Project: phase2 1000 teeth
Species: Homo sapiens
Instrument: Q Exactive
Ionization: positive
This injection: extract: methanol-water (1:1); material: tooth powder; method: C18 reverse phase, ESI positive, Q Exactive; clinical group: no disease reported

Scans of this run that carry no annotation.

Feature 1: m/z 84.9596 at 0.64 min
| m/z | rel. int. |
|---|---|
| 84.960 | 100 |
| 80.974 | 1 |

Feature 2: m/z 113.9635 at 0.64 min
| m/z | rel. int. |
|---|---|
| 113.964 | 33 |
| 108.958 | 24 |
| 96.081 | 4 |
| 91.057 | 17 |
| 90.948 | 100 |
| 86.060 | 86 |

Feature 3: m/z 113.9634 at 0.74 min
| m/z | rel. int. |
|---|---|
| 113.963 | 33 |
| 108.958 | 25 |
| 91.057 | 18 |
| 90.948 | 100 |
| 86.060 | 16 |

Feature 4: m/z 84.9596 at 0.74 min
| m/z | rel. int. |
|---|---|
| 85.076 | 12 |
| 85.065 | 3 |
| 85.047 | 7 |
| 85.040 | 19 |
| 85.029 | 8 |
| 84.960 | 100 |

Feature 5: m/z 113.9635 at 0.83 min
| m/z | rel. int. |
|---|---|
| 113.963 | 37 |
| 108.958 | 26 |
| 91.057 | 17 |
| 90.948 | 100 |
| 86.060 | 10 |

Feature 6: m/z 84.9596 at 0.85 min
| m/z | rel. int. |
|---|---|
| 85.076 | 19 |
| 85.065 | 3 |
| 85.047 | 6 |
| 85.040 | 16 |
| 85.029 | 9 |
| 84.960 | 100 |

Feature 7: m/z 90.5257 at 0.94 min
| m/z | rel. int. |
|---|---|
| 88.023 | 37 |
| 79.018 | 100 |

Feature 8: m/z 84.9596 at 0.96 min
| m/z | rel. int. |
|---|---|
| 85.084 | 1 |
| 85.076 | 9 |
| 85.047 | 5 |
| 85.040 | 16 |
| 85.028 | 9 |
| 84.960 | 100 |

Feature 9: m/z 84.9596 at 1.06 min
| m/z | rel. int. |
|---|---|
| 85.076 | 11 |
| 85.065 | 3 |
| 85.047 | 5 |
| 85.040 | 14 |
| 85.028 | 8 |
| 84.960 | 100 |

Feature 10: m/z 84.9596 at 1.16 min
| m/z | rel. int. |
|---|---|
| 85.076 | 9 |
| 85.065 | 3 |
| 85.047 | 5 |
| 85.040 | 12 |
| 85.028 | 8 |
| 84.960 | 100 |

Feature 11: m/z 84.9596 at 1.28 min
| m/z | rel. int. |
|---|---|
| 85.084 | 1 |
| 85.076 | 9 |
| 85.065 | 1 |
| 85.047 | 5 |
| 85.040 | 15 |
| 85.028 | 8 |
| 84.960 | 100 |

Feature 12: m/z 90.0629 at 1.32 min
| m/z | rel. int. |
|---|---|
| 90.063 | 12 |
| 88.023 | 36 |
| 87.004 | 26 |
| 79.018 | 100 |

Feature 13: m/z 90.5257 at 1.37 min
| m/z | rel. int. |
|---|---|
| 88.023 | 31 |
| 88.004 | 7 |
| 79.018 | 100 |

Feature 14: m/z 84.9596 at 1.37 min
| m/z | rel. int. |
|---|---|
| 85.084 | 1 |
| 85.076 | 8 |
| 85.047 | 5 |
| 85.040 | 11 |
| 85.028 | 6 |
| 84.960 | 100 |

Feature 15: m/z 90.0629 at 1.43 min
| m/z | rel. int. |
|---|---|
| 90.063 | 10 |
| 88.023 | 41 |
| 87.004 | 27 |
| 79.018 | 100 |

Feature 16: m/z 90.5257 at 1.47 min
| m/z | rel. int. |
|---|---|
| 88.023 | 43 |
| 79.018 | 100 |

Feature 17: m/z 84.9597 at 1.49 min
| m/z | rel. int. |
|---|---|
| 85.084 | 1 |
| 85.076 | 8 |
| 85.065 | 1 |
| 85.048 | 3 |
| 85.040 | 10 |
| 85.028 | 7 |
| 84.960 | 100 |

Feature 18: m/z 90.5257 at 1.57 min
| m/z | rel. int. |
|---|---|
| 88.023 | 49 |
| 79.018 | 100 |

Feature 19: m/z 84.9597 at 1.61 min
| m/z | rel. int. |
|---|---|
| 85.084 | 2 |
| 85.076 | 10 |
| 85.065 | 2 |
| 85.048 | 6 |
| 85.040 | 15 |
| 85.028 | 6 |
| 84.960 | 100 |
| 83.948 | 1 |

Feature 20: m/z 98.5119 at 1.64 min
| m/z | rel. int. |
|---|---|
| 96.009 | 7 |
| 90.948 | 14 |
| 87.004 | 100 |
| 77.999 | 10 |

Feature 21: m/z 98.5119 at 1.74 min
| m/z | rel. int. |
|---|---|
| 96.009 | 8 |
| 90.948 | 15 |
| 87.004 | 100 |
| 77.999 | 8 |

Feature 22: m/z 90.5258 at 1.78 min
| m/z | rel. int. |
|---|---|
| 88.023 | 56 |
| 79.018 | 100 |

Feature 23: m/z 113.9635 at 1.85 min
| m/z | rel. int. |
|---|---|
| 113.964 | 33 |
| 108.958 | 26 |
| 96.081 | 4 |
| 91.057 | 20 |
| 90.948 | 100 |
| 86.060 | 4 |
| 79.054 | 3 |

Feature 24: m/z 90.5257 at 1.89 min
| m/z | rel. int. |
|---|---|
| 88.023 | 50 |
| 87.004 | 3 |
| 79.018 | 100 |

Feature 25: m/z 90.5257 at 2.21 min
| m/z | rel. int. |
|---|---|
| 88.023 | 42 |
| 79.018 | 100 |

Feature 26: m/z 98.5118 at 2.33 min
| m/z | rel. int. |
|---|---|
| 96.009 | 8 |
| 90.948 | 15 |
| 87.004 | 100 |
| 77.999 | 8 |

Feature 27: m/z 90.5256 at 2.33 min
| m/z | rel. int. |
|---|---|
| 88.023 | 45 |
| 83.872 | 3 |
| 79.018 | 100 |

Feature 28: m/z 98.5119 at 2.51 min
| m/z | rel. int. |
|---|---|
| 96.009 | 12 |
| 90.948 | 15 |
| 87.004 | 100 |
| 77.999 | 9 |

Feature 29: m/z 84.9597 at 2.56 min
| m/z | rel. int. |
|---|---|
| 85.084 | 2 |
| 85.076 | 8 |
| 85.065 | 4 |
| 85.040 | 13 |
| 85.028 | 5 |
| 84.960 | 100 |

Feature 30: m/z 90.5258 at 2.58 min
| m/z | rel. int. |
|---|---|
| 88.023 | 52 |
| 79.018 | 100 |

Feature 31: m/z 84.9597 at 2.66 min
| m/z | rel. int. |
|---|---|
| 85.084 | 2 |
| 85.076 | 11 |
| 85.065 | 3 |
| 85.048 | 3 |
| 85.040 | 17 |
| 85.028 | 6 |
| 84.960 | 100 |

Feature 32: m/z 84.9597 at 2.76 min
| m/z | rel. int. |
|---|---|
| 84.960 | 100 |
| 76.902 | 1 |

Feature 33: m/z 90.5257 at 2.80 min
| m/z | rel. int. |
|---|---|
| 88.023 | 39 |
| 79.018 | 100 |

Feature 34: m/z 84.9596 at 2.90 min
| m/z | rel. int. |
|---|---|
| 84.960 | 100 |
| 82.017 | 2 |

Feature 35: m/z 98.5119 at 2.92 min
| m/z | rel. int. |
|---|---|
| 96.009 | 11 |
| 90.948 | 20 |
| 87.004 | 100 |
| 77.999 | 11 |

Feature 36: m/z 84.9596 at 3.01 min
| m/z | rel. int. |
|---|---|
| 84.960 | 100 |
| 82.923 | 1 |

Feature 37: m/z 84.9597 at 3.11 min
| m/z | rel. int. |
|---|---|
| 85.076 | 9 |
| 85.047 | 2 |
| 85.040 | 16 |
| 85.028 | 6 |
| 84.960 | 100 |

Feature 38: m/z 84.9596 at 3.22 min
| m/z | rel. int. |
|---|---|
| 85.076 | 11 |
| 85.047 | 3 |
| 85.040 | 22 |
| 85.029 | 3 |
| 84.960 | 100 |

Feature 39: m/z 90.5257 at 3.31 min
| m/z | rel. int. |
|---|---|
| 88.023 | 39 |
| 79.018 | 100 |

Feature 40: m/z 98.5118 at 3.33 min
| m/z | rel. int. |
|---|---|
| 96.009 | 8 |
| 90.948 | 13 |
| 87.004 | 100 |
| 81.070 | 4 |
| 77.999 | 4 |

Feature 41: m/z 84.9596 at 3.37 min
| m/z | rel. int. |
|---|---|
| 85.076 | 10 |
| 85.065 | 2 |
| 85.040 | 16 |
| 85.029 | 6 |
| 84.960 | 100 |

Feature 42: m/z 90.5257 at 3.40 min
| m/z | rel. int. |
|---|---|
| 88.023 | 43 |
| 79.018 | 100 |

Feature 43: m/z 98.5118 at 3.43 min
| m/z | rel. int. |
|---|---|
| 96.009 | 13 |
| 90.948 | 17 |
| 87.004 | 100 |

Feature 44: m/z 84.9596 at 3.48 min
| m/z | rel. int. |
|---|---|
| 85.076 | 11 |
| 85.047 | 3 |
| 85.040 | 17 |
| 85.029 | 7 |
| 84.960 | 100 |

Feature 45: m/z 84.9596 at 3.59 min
| m/z | rel. int. |
|---|---|
| 84.960 | 100 |
| 81.043 | 2 |

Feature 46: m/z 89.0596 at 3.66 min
| m/z | rel. int. |
|---|---|
| 87.004 | 100 |

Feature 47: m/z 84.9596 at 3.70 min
| m/z | rel. int. |
|---|---|
| 85.084 | 2 |
| 85.076 | 18 |
| 85.047 | 4 |
| 85.040 | 22 |
| 85.028 | 8 |
| 84.960 | 100 |

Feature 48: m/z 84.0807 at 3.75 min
| m/z | rel. int. |
|---|---|
| 84.081 | 45 |
| 84.044 | 100 |

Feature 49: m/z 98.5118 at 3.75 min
| m/z | rel. int. |
|---|---|
| 96.009 | 9 |
| 94.072 | 4 |
| 93.924 | 3 |
| 90.948 | 19 |
| 87.004 | 100 |
| 77.999 | 6 |

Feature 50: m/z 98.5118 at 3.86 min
| m/z | rel. int. |
|---|---|
| 96.009 | 9 |
| 90.948 | 26 |
| 87.004 | 100 |
| 81.045 | 9 |
| 77.999 | 6 |

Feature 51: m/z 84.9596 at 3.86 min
| m/z | rel. int. |
|---|---|
| 85.076 | 24 |
| 85.047 | 6 |
| 85.040 | 25 |
| 85.029 | 5 |
| 84.960 | 100 |

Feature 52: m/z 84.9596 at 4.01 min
| m/z | rel. int. |
|---|---|
| 85.076 | 66 |
| 85.065 | 16 |
| 85.048 | 15 |
| 85.040 | 56 |
| 85.028 | 22 |
| 84.960 | 100 |

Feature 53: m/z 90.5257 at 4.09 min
| m/z | rel. int. |
|---|---|
| 88.023 | 52 |
| 79.018 | 100 |

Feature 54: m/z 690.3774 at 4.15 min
| m/z | rel. int. |
|---|---|
| 471.216 | 12 |
| 269.080 | 9 |
| 187.111 | 18 |
| 163.112 | 100 |
| 161.096 | 19 |

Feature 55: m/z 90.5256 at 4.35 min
| m/z | rel. int. |
|---|---|
| 88.023 | 43 |
| 79.018 | 100 |

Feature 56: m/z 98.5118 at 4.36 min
| m/z | rel. int. |
|---|---|
| 90.948 | 15 |
| 87.004 | 100 |
| 81.070 | 3 |
| 81.045 | 6 |
| 77.999 | 4 |

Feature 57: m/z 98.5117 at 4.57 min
| m/z | rel. int. |
|---|---|
| 96.009 | 5 |
| 90.948 | 28 |
| 87.117 | 3 |
| 87.004 | 100 |
| 82.065 | 4 |
| 82.029 | 3 |
| 81.045 | 7 |

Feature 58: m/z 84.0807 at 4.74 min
| m/z | rel. int. |
|---|---|
| 84.081 | 29 |
| 84.044 | 100 |

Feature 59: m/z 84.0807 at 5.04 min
| m/z | rel. int. |
|---|---|
| 84.081 | 50 |
| 84.056 | 14 |
| 84.044 | 100 |

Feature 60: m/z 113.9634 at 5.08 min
| m/z | rel. int. |
|---|---|
| 113.964 | 10 |
| 108.958 | 4 |
| 100.006 | 7 |
| 91.057 | 9 |
| 91.001 | 100 |
| 90.948 | 32 |
| 86.060 | 20 |
| 81.996 | 11 |
